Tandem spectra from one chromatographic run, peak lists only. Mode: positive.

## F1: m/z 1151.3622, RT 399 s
184.072 6
723.477 3
748.574 8
760.580 100
761.575 4
782.564 98
1151.355 42

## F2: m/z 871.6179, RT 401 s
655.563 100
787.601 2
788.604 8
854.586 18
871.617 30

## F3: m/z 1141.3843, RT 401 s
184.071 9
734.541 10
748.570 21
750.521 9
760.582 100
761.585 61
762.581 11
772.514 20
782.568 13
786.595 32

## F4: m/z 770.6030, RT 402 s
184.073 38
627.532 9
628.535 14
629.538 100

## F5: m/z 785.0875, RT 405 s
184.071 100
625.533 12
749.509 36
760.555 33
760.594 61
761.587 88
782.558 57
782.580 13
783.557 49
785.097 25

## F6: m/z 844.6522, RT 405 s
184.073 13
659.584 10
703.561 4
786.595 100

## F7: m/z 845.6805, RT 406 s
184.073 13
660.591 4
704.569 4
786.591 8
787.600 100

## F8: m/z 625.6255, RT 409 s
88.113 31
264.269 6
496.262 2
502.497 2
520.504 16
538.514 8
552.314 2
552.335 3
608.382 10
625.623 100

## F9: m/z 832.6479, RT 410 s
184.073 13
604.538 6
649.509 3
745.556 5
745.586 2
774.597 100

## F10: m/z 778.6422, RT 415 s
184.073 14
365.263 2
387.287 3
388.292 5
389.294 3
391.278 2
414.309 4
415.310 4
637.550 39
720.587 100

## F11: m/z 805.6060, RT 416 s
184.073 12
520.303 3
589.553 6
746.598 9
747.606 100
788.578 7

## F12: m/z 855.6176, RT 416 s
184.073 9
570.318 4
627.531 17
639.567 8
768.553 21
796.620 5
797.623 100
838.596 10

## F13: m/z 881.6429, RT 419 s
102.056 7
184.073 10
542.285 6
596.332 12
653.548 42
665.581 56
794.566 56
822.634 8
823.634 100
864.607 54

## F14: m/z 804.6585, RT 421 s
184.073 11
663.565 2
746.603 100
804.652 21

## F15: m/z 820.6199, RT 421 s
184.073 17
635.586 2
679.564 30
762.598 70
820.613 100

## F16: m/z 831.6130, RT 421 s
184.073 8
546.314 4
615.566 11
744.592 3
772.620 6
773.621 100
814.594 14

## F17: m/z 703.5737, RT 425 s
313.274 48
314.277 46
339.289 87
340.293 100
364.261 49
365.264 42
390.276 27
391.279 29
562.526 83
685.536 12

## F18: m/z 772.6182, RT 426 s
184.073 32
629.548 11
630.553 16
631.554 100

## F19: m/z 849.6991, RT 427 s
184.073 18
633.582 31
762.599 100
791.625 16
832.608 5

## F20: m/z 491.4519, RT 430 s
165.091 10
166.095 5
207.102 46
208.105 29
432.391 7
473.399 2
474.401 100

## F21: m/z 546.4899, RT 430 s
74.099 28
262.260 14
282.282 3
511.383 3
528.513 5
529.394 9
529.435 3
529.466 8
546.486 100

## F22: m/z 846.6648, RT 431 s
184.073 10
705.578 3
788.612 100
846.661 21

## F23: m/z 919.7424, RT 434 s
184.073 11
734.611 3
788.614 100
837.609 3
919.744 87

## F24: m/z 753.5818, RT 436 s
203.179 5
361.273 95
362.276 100
392.292 67
393.295 58
484.280 8
485.284 10
611.539 5
612.541 68
735.550 10

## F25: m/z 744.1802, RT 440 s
184.070 28
213.111 10
550.635 16
603.528 100
629.555 4

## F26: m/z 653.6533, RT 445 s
88.114 26
252.269 1
264.268 7
282.283 1
530.524 2
548.539 26
566.551 13
653.654 100

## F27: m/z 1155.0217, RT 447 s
588.531 100
589.479 12
589.534 13
1155.027 81

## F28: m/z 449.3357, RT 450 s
59.064 46
174.125 1
449.333 100

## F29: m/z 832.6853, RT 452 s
170.128 2
184.073 10
647.599 2
774.635 100

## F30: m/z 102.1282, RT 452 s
58.069 15
60.049 57
60.084 23
61.070 1
72.083 3
74.099 8
84.084 1
102.129 100

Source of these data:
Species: Homo sapiens
Genotype: scrambled shRNA control
Strain: GSC 8-11
Material: cultured cells
Title: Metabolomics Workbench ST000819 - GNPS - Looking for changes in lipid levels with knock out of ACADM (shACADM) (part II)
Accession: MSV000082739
